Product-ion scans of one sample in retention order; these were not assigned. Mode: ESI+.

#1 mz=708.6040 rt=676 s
n;Mass;Abund
1;221.1264;127
2;237.1949;94
3;264.2383;66
4;307.2603;63
5;307.9572;91
6;309.2782;153
7;326.2984;83
8;383.1633;84
9;459.0508;78
10;708.6082;999

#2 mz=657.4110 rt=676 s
n;Mass;Abund
1;160.0788;702
2;177.0303;511
3;195.1252;500
4;374.8000;411
5;430.2140;411
6;490.2528;466
7;510.2097;655
8;533.2952;800
9;541.2758;522
10;626.3101;999

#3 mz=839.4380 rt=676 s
n;Mass;Abund
1;282.1273;92
2;394.1981;36
3;487.3065;35
4;507.9576;44
5;635.2526;36
6;680.2780;52
7;746.2795;44
8;760.3234;39
9;825.1869;39
10;839.4441;999

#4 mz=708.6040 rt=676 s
n;Mass;Abund
1;158.9722;357
2;160.0803;584
3;307.2585;267
4;307.2664;466
5;309.2895;999
6;415.1880;364
7;597.1929;268
8;646.1906;268
9;669.4293;281
10;679.3345;975

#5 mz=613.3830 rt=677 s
n;Mass;Abund
1;100.0852;860
2;214.1221;972
3;220.0900;749
4;257.1121;721
5;259.1391;805
6;308.1154;666
7;371.1233;694
8;414.2756;999
9;583.2498;694
10;586.7812;694

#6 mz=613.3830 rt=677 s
n;Mass;Abund
1;177.1096;898
2;267.2881;434
3;326.1215;739
4;446.0584;710
5;453.2258;434
6;511.1205;463
7;565.3058;420
8;571.2784;695
9;583.2328;999
10;604.8992;405

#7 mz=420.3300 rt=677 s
n;Mass;Abund
1;105.0667;799
2;128.0568;426
3;184.8872;551
4;221.1573;999
5;221.1700;764
6;338.8941;409
7;339.2771;515
8;363.2107;391
9;380.1547;444
10;380.2358;675

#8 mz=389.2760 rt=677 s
n;Mass;Abund
1;97.1035;642
2;112.0879;808
3;147.1127;689
4;175.0350;642
5;175.1158;999
6;250.1325;903
7;348.2542;571
8;349.2491;594
9;359.2219;571
10;389.2773;856

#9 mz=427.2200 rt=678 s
n;Mass;Abund
1;127.1124;59
2;170.9995;90
3;171.0063;80
4;189.0174;152
5;189.0298;121
6;190.0175;74
7;301.1412;999
8;302.1340;91
9;302.1453;173
10;330.2166;62

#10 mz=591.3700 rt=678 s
n;Mass;Abund
1;271.1101;373
2;286.1542;779
3;354.1054;457
4;415.1288;796
5;435.2486;389
6;486.1822;508
7;530.2410;999
8;563.0281;389
9;577.8757;829
10;582.4487;491

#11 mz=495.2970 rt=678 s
n;Mass;Abund
1;100.1143;557
2;124.0874;999
3;253.2217;540
4;270.1814;524
5;300.1298;868
6;415.3312;540
7;419.3671;507
8;432.0125;900
9;450.2920;655
10;455.2301;802

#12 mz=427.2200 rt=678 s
n;Mass;Abund
1;127.1138;104
2;170.9993;66
3;171.0075;57
4;189.0188;268
5;301.1416;999
6;301.1540;254
7;302.1419;102
8;386.2007;66
9;387.2477;53
10;427.2202;52

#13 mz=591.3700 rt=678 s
n;Mass;Abund
1;176.0672;321
2;244.0952;391
3;271.0952;321
4;287.2145;999
5;310.3181;299
6;419.0526;402
7;476.1021;333
8;489.4493;413
9;560.2253;746
10;573.3794;459

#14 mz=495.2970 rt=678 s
n;Mass;Abund
1;119.0881;892
2;160.0754;574
3;199.0620;744
4;224.0650;532
5;228.0751;510
6;260.1123;999
7;304.2367;680
8;339.1237;574
9;382.0928;786
10;454.0570;532

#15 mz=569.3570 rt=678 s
n;Mass;Abund
1;133.0865;787
2;177.1158;624
3;229.0874;999
4;256.8338;519
5;279.0776;288
6;288.2355;317
7;293.1794;336
8;358.7653;663
9;526.3885;317
10;538.6718;317

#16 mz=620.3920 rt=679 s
n;Mass;Abund
1;175.1338;539
2;244.8435;316
3;247.1467;407
4;255.0763;999
5;398.0937;355
6;407.3181;500
7;450.8129;421
8;489.1498;539
9;495.9978;394
10;609.8068;328

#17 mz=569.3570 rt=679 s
n;Mass;Abund
1;133.0936;508
2;147.1027;859
3;236.8500;841
4;245.0779;543
5;260.2054;999
6;371.2409;859
7;389.1058;508
8;401.1953;718
9;485.2848;631
10;507.1309;666

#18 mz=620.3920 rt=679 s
n;Mass;Abund
1;193.0945;526
2;212.9021;561
3;217.0444;456
4;273.1207;999
5;351.2562;526
6;373.2523;456
7;516.2740;456
8;518.1250;701
9;562.4136;509
10;590.8790;438

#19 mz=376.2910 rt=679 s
n;Mass;Abund
1;122.9387;192
2;175.0589;192
3;194.0945;250
4;239.9134;211
5;245.0998;279
6;256.1026;250
7;260.1309;999
8;264.0786;259
9;299.1375;211
10;317.2049;202

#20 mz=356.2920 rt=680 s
n;Mass;Abund
1;72.0810;999
2;109.0296;278
3;118.0786;211
4;118.0846;892
5;159.1139;214
6;217.1085;198
7;232.2034;203
8;299.1465;192
9;317.0522;187
10;356.2893;219

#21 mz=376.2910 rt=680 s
n;Mass;Abund
1;117.0697;577
2;143.0864;755
3;175.0585;533
4;175.1596;577
5;178.1686;533
6;200.1545;799
7;221.0496;621
8;265.2037;600
9;295.1450;555
10;331.8652;999

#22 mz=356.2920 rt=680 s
n;Mass;Abund
1;72.0738;352
2;72.0817;609
3;80.0538;228
4;95.0871;409
5;112.1245;247
6;118.0855;999
7;227.1037;247
8;256.8665;352
9;273.2201;304
10;315.2344;276

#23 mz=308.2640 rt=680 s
n;Mass;Abund
1;81.0705;435
2;91.0558;588
3;93.0686;500
4;95.0862;578
5;97.0669;449
6;107.0843;999
7;109.1031;690
8;121.1011;474
9;123.1182;392
10;290.1990;885

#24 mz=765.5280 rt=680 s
n;Mass;Abund
1;305.1309;34
2;436.1279;35
3;440.2127;32
4;561.2513;33
5;566.0189;32
6;604.1669;45
7;670.5547;36
8;720.9645;44
9;744.4352;43
10;765.5349;999

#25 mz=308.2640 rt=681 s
n;Mass;Abund
1;81.0740;592
2;95.0829;729
3;105.0768;340
4;107.0861;755
5;109.1036;999
6;119.0860;446
7;121.0998;443
8;133.1036;399
9;151.1496;470
10;189.1679;344

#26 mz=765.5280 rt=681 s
n;Mass;Abund
1;160.0806;37
2;376.3379;56
3;473.1665;61
4;587.2123;41
5;637.1710;37
6;691.5026;39
7;703.2535;40
8;705.3442;82
9;734.3947;89
10;765.5328;999

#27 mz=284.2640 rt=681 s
n;Mass;Abund
1;60.0468;44
2;110.1052;46
3;130.1272;54
4;158.1047;67
5;170.0997;60
6;171.0987;57
7;172.1712;999
8;182.0760;49
9;214.0721;45
10;229.2323;54

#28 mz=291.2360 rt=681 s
n;Mass;Abund
1;77.0429;845
2;81.0701;599
3;105.0784;842
4;109.1031;630
5;121.1049;753
6;137.1389;999
7;221.1164;682
8;236.1516;615
9;249.1480;815
10;263.1367;676

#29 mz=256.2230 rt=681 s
n;Mass;Abund
1;91.0669;990
2;123.1186;223
3;131.0957;276
4;137.1005;531
5;145.0993;234
6;155.0619;751
7;166.0331;467
8;211.0513;999
9;211.0584;350
10;216.1486;223

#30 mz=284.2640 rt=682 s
n;Mass;Abund
1;60.0457;89
2;71.0843;137
3;171.1046;138
4;172.1698;999
5;172.1795;460
6;173.1666;87
7;173.1753;106
8;228.2299;164
9;241.0925;88
10;269.1171;106

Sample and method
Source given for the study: cover crops
Preparation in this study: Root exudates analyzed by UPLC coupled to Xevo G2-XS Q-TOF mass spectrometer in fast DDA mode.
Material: root exudate
Study: CoverCrop RootExudates LCMS/MS DDA
